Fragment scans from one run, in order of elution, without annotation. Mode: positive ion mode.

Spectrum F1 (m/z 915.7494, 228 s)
strong (>30%): 378.2892 557.4414
medium (5-30%): 736.5947
weak (<5%): 557.9446

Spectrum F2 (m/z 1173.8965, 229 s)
strong (>30%): 815.5867
medium (5-30%): 457.2816 755.5638 1173.8916

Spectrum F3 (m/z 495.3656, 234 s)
strong (>30%): 495.3646
medium (5-30%): 195.0371 217.0185 323.3518 379.3566 413.2650 421.3603 449.3577 460.3437 477.3488
weak (<5%): 59.0640 125.0615 301.0682 301.1376 323.2252 341.3574 361.3039 363.3278 381.3420 417.3319 449.3807 467.3685

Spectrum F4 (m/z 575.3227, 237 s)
strong (>30%): 217.0190 575.3268
medium (5-30%): 381.2992 517.3530 557.4599 558.4474 558.4690
weak (<5%): 280.2344 522.4489

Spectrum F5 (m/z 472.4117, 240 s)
strong (>30%): 59.0630 472.4095
medium (5-30%): 205.9996 338.2018 341.3087 391.3947 409.4041 413.2613 437.3978 454.2479
weak (<5%): 149.0230 323.2256 341.2939 373.3885 412.2458 413.2811 455.2548 455.3572

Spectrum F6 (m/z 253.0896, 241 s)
strong (>30%): 59.0632 116.9685 195.0365
medium (5-30%): 134.9791 253.0873

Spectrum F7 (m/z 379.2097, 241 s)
strong (>30%): 149.0228 214.9494 217.0171 256.9631 258.9563 270.2695 280.1024
medium (5-30%): 71.0889 83.0500 195.0361 258.9495 344.3100

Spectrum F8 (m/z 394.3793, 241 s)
strong (>30%): 59.0621 394.3791
medium (5-30%): 195.1200 232.9852 293.0054 359.2828 377.3318
weak (<5%): 149.0261

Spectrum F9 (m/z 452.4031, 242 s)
strong (>30%): 417.3725 435.3824 452.3976
medium (5-30%): 239.1496 275.2740 319.2618 399.3600
weak (<5%): 121.1007 133.0802 305.2398 435.4112

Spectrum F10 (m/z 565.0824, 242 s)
strong (>30%): 371.0540
medium (5-30%): 195.0369 311.0005 329.0047 565.0778

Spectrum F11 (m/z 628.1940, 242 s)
strong (>30%): 355.0703 371.1014 445.1175 628.1948
medium (5-30%): 207.0311 223.0634 266.9983 281.0508 297.0830 341.0189 429.0912 593.1523
weak (<5%): 611.1719

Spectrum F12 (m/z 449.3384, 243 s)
strong (>30%): 59.0632 449.3343
medium (5-30%): 195.0387 381.2987
weak (<5%): 414.3295 431.3467

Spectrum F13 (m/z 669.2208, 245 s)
strong (>30%): 669.2182
medium (5-30%): 59.0627
weak (<5%): 195.0400 279.0903 441.9769 607.1851 618.0016 618.0297

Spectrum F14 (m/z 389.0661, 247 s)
strong (>30%): 195.0358
medium (5-30%): 116.9681 371.0540 389.0641

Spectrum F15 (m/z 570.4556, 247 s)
strong (>30%): 177.0906 570.4484
medium (5-30%): 133.0857 371.2264 489.4649 499.4431 517.4613 535.4711 553.4284 553.4795
weak (<5%): 89.0612 133.0672 221.1355 237.2194 255.2354 315.2938 428.9934 507.4753

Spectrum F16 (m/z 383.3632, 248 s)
strong (>30%): 59.0629 383.3609
weak (<5%): 197.1339

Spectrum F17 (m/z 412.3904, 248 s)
strong (>30%): 59.0625 88.0771 100.1129 232.9796 293.0034 352.0404 412.3883
medium (5-30%): 110.1026 217.0193 395.2760 395.3335 395.3924
weak (<5%): 232.9457

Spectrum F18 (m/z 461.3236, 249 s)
strong (>30%): 461.3196
medium (5-30%): 327.2183 417.3313
weak (<5%): 59.0628 60.0591 133.0866 195.0389 296.9378 324.2230 345.2310 401.0901 443.3314

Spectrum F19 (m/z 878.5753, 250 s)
strong (>30%): 878.5753
medium (5-30%): 471.2286 527.2977 581.2397 583.3495 675.3664 693.3672 731.3966 731.4257 749.4143 749.4440 805.4846
weak (<5%): 415.1633 415.1773 430.3804 457.2271 563.2215 619.2759 637.2649 637.3076 750.0666 861.6130

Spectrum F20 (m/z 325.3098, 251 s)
strong (>30%): 59.0626 86.1026 116.9695 135.1109 163.1517 195.0355 205.1987 227.2141 307.2961 308.2609
medium (5-30%): 57.0787 83.0863 85.1043 95.0875 97.1067 121.1058 180.1730 208.1667 213.1747 219.2133 251.2394
weak (<5%): 69.0721

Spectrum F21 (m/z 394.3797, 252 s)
strong (>30%): 59.0623 149.0243 150.0269 195.1202 232.9780 293.0010 377.2649 377.3152 377.3271 394.3832
medium (5-30%): 89.0623 133.0863 146.8720 148.8919 151.0247 152.0289 170.0409 195.1295 232.9918 250.9956 335.2065 376.1399

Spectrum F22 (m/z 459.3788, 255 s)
strong (>30%): 59.0625 459.3724
medium (5-30%): 324.2329 325.2426 397.2708 442.3231

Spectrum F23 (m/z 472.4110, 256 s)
strong (>30%): 59.0630 472.4110
medium (5-30%): 195.0292 338.1959 338.2457 356.2609 391.4023 409.4085 412.0263 412.2856 413.2534 413.2697 437.3939 455.2513 455.3297
weak (<5%): 100.1143

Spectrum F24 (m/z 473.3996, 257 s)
strong (>30%): 59.0629 195.0375 237.0829 473.3938
medium (5-30%): 60.0573 116.9684 279.0872 279.0960 413.2664
weak (<5%): 93.0779

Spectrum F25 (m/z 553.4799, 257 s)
strong (>30%): 59.0622 195.0352 433.2566 457.2828 489.4595 493.2718 499.4633 517.4638 535.4680 553.4843
medium (5-30%): 116.9768 129.0530 237.2206 255.2295 341.2319 397.2668 489.4920 517.4828 535.5105

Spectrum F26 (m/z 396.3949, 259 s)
strong (>30%): 59.0632 149.0228 379.2087 396.3925
medium (5-30%): 101.0587 113.1336 249.0751 261.1479 378.3329 379.2710 379.2998
weak (<5%): 71.0878 361.2010

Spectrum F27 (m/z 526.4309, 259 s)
strong (>30%): 327.2038 526.4263
medium (5-30%): 133.0842 177.0904 509.4019
weak (<5%): 89.0593 133.0664 177.1139 309.1880 405.9286

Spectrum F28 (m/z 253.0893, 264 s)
strong (>30%): 59.0629 116.9684 195.0358
medium (5-30%): 134.9786 253.0894

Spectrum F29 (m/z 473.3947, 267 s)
strong (>30%): 59.0632 473.3932
medium (5-30%): 195.0354 237.0835 279.0935
weak (<5%): 413.2708

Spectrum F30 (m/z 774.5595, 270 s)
strong (>30%): 756.5523 774.5580
medium (5-30%): 184.0736

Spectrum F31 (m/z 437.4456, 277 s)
strong (>30%): 100.1128 377.2890 437.4463
medium (5-30%): 83.0870 375.2805 395.3026
weak (<5%): 256.9646 376.2909

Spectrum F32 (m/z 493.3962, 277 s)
strong (>30%): 59.0641 223.0514 493.3889
medium (5-30%): 129.0104 141.0125 147.1185 159.0811 171.0192 195.0384 261.0503 279.1060 279.1162 287.0264 305.0340 308.1071 335.1803 364.1841 381.0628 433.0232 437.1330 475.1882 476.2903

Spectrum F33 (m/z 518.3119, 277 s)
strong (>30%): 360.3236 518.3110
medium (5-30%): 180.9810 458.2865 474.2491
weak (<5%): 500.2599

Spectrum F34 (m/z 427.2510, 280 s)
strong (>30%): 427.2512
medium (5-30%): 164.9852 179.0007 194.9962 247.0638
weak (<5%): 180.9809 261.0797 263.0581 265.0754 329.1380

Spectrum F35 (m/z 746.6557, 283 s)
strong (>30%): 360.3228 409.3279
medium (5-30%): 746.6602

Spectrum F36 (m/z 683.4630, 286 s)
strong (>30%): 500.4394 622.3144 623.3150 624.4316
medium (5-30%): 59.0630 336.1789 510.1877 511.2006 567.2533 621.3177 643.2969
weak (<5%): 454.1401 455.1312 566.2338 566.2632

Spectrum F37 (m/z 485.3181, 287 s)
strong (>30%): 351.2546 485.3111
medium (5-30%): 369.2672 425.2947

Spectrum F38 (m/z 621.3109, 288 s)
strong (>30%): 509.1813 565.2437 621.3043
medium (5-30%): 215.1429 223.0517 271.2052 279.1140 335.1765 397.0585 433.1522 453.1202
weak (<5%): 297.1245

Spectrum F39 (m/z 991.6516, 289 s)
strong (>30%): 643.2820 991.6487
medium (5-30%): 371.1815 621.3069 622.3090 970.9366
weak (<5%): 59.0630 371.2699 638.3437 679.3507

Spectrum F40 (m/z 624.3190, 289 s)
strong (>30%): 624.3178
medium (5-30%): 511.1927 512.1938 567.2549 568.2541
weak (<5%): 216.1475 223.0517 224.0555 225.0566 272.2053 273.2126 280.1200 281.1202 282.1218 336.1799 337.1815 338.1864 435.1566 454.1247 455.1303 456.1318 510.1858

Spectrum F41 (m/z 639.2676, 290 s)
strong (>30%): 510.1862 566.2480 622.3091
medium (5-30%): 223.0519 272.2088 279.1142 280.1178 335.1767 336.1803 453.1219 454.1255 509.1835 565.2463 621.3084
weak (<5%): 271.2059

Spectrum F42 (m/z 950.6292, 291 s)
strong (>30%): 621.3033 950.6290
medium (5-30%): 259.1679 471.2311 509.1813 565.2466 599.3541 638.3349 691.3386 709.3563 747.4127 765.4191 803.4663 859.5330 877.5624 915.5718

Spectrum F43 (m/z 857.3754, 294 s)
strong (>30%): 237.0822 857.3837
medium (5-30%): 195.0356

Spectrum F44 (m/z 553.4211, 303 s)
strong (>30%): 59.0634 553.4197
medium (5-30%): 518.4577
weak (<5%): 195.0355 419.3410 517.4989

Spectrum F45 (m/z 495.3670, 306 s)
strong (>30%): 419.3494
medium (5-30%): 125.0602 153.0533

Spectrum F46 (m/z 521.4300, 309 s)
strong (>30%): 59.0633 521.4283
medium (5-30%): 195.0375
weak (<5%): 417.1611 445.3669 503.3922 503.4110 504.3086

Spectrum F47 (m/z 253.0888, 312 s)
strong (>30%): 59.0633 116.9684 195.0363
medium (5-30%): 134.9789 253.0895

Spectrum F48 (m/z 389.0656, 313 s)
strong (>30%): 195.0358
medium (5-30%): 116.9684 371.0540 389.0637

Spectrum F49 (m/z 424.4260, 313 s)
strong (>30%): 59.0633 424.4261
medium (5-30%): 239.1475 364.1918 407.3401
weak (<5%): 133.0877 407.3242

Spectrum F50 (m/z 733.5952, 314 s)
strong (>30%): 184.0732 675.5431
medium (5-30%): 733.5948

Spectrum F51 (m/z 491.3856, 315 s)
strong (>30%): 59.0630 491.3894

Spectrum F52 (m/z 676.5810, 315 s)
strong (>30%): 184.0740
medium (5-30%): 185.0768
weak (<5%): 658.5330

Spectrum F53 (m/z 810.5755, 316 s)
strong (>30%): 752.5240
medium (5-30%): 184.0730 616.1706 697.5134 750.4698 792.5757

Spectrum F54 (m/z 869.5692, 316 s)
strong (>30%): 675.5408
medium (5-30%): 184.0739 869.5668

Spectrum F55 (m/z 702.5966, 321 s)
strong (>30%): 184.0734
medium (5-30%): 185.0764 684.5502

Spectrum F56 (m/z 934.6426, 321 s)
strong (>30%): 749.4236 934.6351
medium (5-30%): 415.1743 471.2368 527.2987 581.2359 619.2875 637.2986 675.3493 693.3604 731.4113 805.4833
weak (<5%): 563.2247 583.3602 639.4238 787.4753 843.5386 861.5417 899.5980 917.6123

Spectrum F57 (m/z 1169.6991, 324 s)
strong (>30%): 253.0885 975.6655
medium (5-30%): 195.0359 723.5419 1169.7035
weak (<5%): 724.5529

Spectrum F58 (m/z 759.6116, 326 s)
strong (>30%): 184.0733 701.5590

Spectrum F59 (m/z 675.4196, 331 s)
strong (>30%): 184.0734 675.4208

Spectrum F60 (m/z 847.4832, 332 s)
strong (>30%): 195.0358 787.5242
medium (5-30%): 116.9678 401.1930 785.4636
weak (<5%): 723.5311

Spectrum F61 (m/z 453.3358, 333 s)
strong (>30%): 453.3327
medium (5-30%): 187.0339 217.0195 239.1449 259.0649 435.3692
weak (<5%): 59.0622 88.0779 89.0622 139.0789 374.9837 435.3936

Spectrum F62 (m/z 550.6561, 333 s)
strong (>30%): 59.0645 89.0602 239.1501 365.2917
medium (5-30%): 133.0888 239.1348 341.3097

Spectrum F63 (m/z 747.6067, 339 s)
strong (>30%): 184.0726 689.5569 747.6022

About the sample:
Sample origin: Homo sapiens
Sample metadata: clinical group: healthy control; material: fasted plasma; method: positive mode QTOF
Study: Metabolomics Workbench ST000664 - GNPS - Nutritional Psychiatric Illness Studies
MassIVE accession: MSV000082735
